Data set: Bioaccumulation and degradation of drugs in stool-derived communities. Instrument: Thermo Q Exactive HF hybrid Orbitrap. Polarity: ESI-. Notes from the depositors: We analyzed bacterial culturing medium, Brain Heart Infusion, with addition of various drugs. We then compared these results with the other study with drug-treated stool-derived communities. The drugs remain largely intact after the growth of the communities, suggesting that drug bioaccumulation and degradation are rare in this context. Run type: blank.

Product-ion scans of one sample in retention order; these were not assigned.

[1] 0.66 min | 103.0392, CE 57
57.0334:580
87.9244:280
90.0964:226
103.0397:999

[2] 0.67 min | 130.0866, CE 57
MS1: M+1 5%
68.9535:81
74.0727:86
75.9761:84
120.8609:84
130.0866:999

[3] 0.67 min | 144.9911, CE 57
83.0489:161
101.0599:999
107.8785:91
115.9197:402
120.9015:104

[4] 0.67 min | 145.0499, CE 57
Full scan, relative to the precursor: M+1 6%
68.0343:78
80.9945:117
83.0494:219
101.0600:999
115.9198:398
137.8601:86
145.0496:181

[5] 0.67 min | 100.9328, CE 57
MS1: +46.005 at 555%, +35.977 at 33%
90.5569:534
100.9326:999

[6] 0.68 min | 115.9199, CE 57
66.9450:84
99.9250:732
115.9200:999

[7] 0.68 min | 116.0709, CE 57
53.0387:94
99.9250:999
116.0708:398

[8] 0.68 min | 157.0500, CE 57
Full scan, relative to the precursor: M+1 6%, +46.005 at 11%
75.1354:72
102.4800:80
113.0600:999
113.2348:107
129.0557:167
157.0499:571

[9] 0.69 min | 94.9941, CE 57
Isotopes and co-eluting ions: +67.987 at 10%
69.8504:175
94.9941:999

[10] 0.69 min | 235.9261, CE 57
69.1197:872
86.4380:999
90.7852:845
104.5570:891

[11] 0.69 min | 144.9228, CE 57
63.1247:310
101.0602:771
115.9199:999

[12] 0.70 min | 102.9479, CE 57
55.6404:397
57.0336:999
63.6362:471
71.7394:529
75.5844:449
75.6187:549
87.9240:588
92.8249:507

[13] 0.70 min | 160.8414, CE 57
58.2867:79
61.1139:85
73.1302:92
106.9002:76
116.9275:177
152.7414:76
160.8418:999

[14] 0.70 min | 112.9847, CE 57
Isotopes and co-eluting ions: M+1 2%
68.9948:999
112.9852:47

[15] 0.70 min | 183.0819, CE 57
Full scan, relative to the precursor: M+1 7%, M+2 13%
52.0744:118
68.9947:348
94.9159:619
110.0703:156
112.9850:185
139.0917:973
183.0818:999

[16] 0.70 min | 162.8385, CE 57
70.8344:87
118.9912:153
162.8386:999

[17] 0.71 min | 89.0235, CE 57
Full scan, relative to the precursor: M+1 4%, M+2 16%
57.3283:572
59.0129:686
71.2878:461
89.0237:999

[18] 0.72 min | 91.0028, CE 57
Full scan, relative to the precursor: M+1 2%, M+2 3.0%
76.6561:957
85.4554:999

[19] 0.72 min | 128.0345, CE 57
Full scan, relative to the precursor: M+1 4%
100.0036:151
107.5728:133
123.3337:149
128.0344:999

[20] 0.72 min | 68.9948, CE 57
54.6180:39
55.9357:33
68.9948:999

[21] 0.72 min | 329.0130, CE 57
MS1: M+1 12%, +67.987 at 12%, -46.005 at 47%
133.8372:401
139.0916:573
196.8661:339
239.0163:999
283.0072:838

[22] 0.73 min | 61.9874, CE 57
52.7696:11
54.5176:10
61.9874:999

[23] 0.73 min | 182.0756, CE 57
65.1565:124
67.3267:115
69.1758:132
73.4184:132
79.6467:117
102.3756:166
120.1704:128
138.0856:547
168.8902:139
182.0755:999

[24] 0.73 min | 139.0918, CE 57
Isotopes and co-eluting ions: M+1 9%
52.0146:338
56.4109:280
97.2807:368
116.2141:318
139.0914:999

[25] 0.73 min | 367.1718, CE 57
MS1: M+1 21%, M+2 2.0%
53.0620:330
82.1018:378
183.0822:999
258.7567:371

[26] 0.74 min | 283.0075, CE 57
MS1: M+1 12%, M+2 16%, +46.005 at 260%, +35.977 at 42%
139.0920:516
159.0026:73
168.9888:200
193.9845:276
226.0096:84
239.0174:999
244.2257:79
283.0086:118

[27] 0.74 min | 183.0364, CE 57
139.0918:999
139.1246:22

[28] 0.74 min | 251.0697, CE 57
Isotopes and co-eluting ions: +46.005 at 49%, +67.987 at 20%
54.0817:92
56.1995:93
58.8801:113
90.3272:94
118.4609:106
139.0920:200
173.5278:103
183.0818:999
233.4132:108

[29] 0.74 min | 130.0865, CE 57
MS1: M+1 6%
53.9899:108
62.9341:98
63.9717:120
79.9821:107
98.0123:125
130.0865:999

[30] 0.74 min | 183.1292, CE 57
136.0693:22
139.0918:999
139.1241:22

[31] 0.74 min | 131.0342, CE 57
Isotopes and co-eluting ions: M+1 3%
69.8871:52
87.0442:999
113.0237:91
131.0346:220

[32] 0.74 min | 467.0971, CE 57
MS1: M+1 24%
92.8097:813
104.9408:909
139.2099:881
161.4256:935
176.3161:892
351.6442:999
455.5312:864

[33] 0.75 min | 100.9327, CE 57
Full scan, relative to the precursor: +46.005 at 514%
58.1391:999
70.9092:840
79.2658:970

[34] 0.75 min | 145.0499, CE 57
80.9947:271
87.0079:999
111.0801:272
115.9199:743

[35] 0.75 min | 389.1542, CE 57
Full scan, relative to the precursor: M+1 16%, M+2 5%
114.8306:274
120.2738:260
138.1687:295
148.3296:290
183.0819:999
255.3665:297

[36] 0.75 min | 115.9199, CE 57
55.9956:120
61.9842:129
92.0109:155
99.9250:999
102.0944:133
115.9197:896

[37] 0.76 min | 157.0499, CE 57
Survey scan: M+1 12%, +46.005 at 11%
50.7304:222
62.5594:190
88.6717:238
113.0598:999
122.3075:234
157.0501:486

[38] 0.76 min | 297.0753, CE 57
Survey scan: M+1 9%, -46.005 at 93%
68.9946:851
112.9846:999
114.8671:708
153.0360:673
260.1658:684

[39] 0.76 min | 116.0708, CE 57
99.9248:999
102.9776:153
116.0707:920

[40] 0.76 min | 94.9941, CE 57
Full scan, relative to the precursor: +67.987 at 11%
58.2762:131
77.2061:111
78.8753:122
86.7733:134
94.9942:999

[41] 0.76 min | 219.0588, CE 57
57.4150:389
61.5601:455
69.1920:413
183.0824:999

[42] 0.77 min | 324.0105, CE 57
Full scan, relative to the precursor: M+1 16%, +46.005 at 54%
99.9250:999
150.0550:268
151.5965:235
189.3044:286
276.9986:744

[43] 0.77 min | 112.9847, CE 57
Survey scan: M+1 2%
68.9948:999
112.9849:29

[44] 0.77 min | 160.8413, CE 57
59.0128:114
64.9480:87
116.9277:134
160.8415:999

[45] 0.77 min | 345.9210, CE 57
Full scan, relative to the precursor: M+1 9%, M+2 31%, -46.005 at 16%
60.5138:131
62.4445:133
83.7671:120
93.3149:137
118.4769:130
147.1441:144
159.8582:125
162.8384:999
223.5563:133

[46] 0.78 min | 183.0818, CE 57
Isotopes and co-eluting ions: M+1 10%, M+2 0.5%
64.0650:22
139.0594:21
139.0918:950
183.0818:999

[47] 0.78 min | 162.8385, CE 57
85.0090:78
92.9946:122
118.9918:143
136.9762:75
162.8384:999

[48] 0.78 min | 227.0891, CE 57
66.0954:423
125.1101:509
142.9914:599
165.0710:988
183.0812:999
227.0884:998

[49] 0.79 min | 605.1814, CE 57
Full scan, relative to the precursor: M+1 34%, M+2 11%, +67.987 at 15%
52.7977:483
104.4281:529
104.5674:500
158.9698:540
195.7741:477
421.0901:999

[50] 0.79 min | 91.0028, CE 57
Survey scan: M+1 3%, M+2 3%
61.3052:999
69.1241:893
76.8758:858

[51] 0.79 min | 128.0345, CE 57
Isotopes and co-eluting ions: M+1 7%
55.6339:137
63.2361:180
86.6262:168
117.6150:149
126.2355:177
128.0345:999
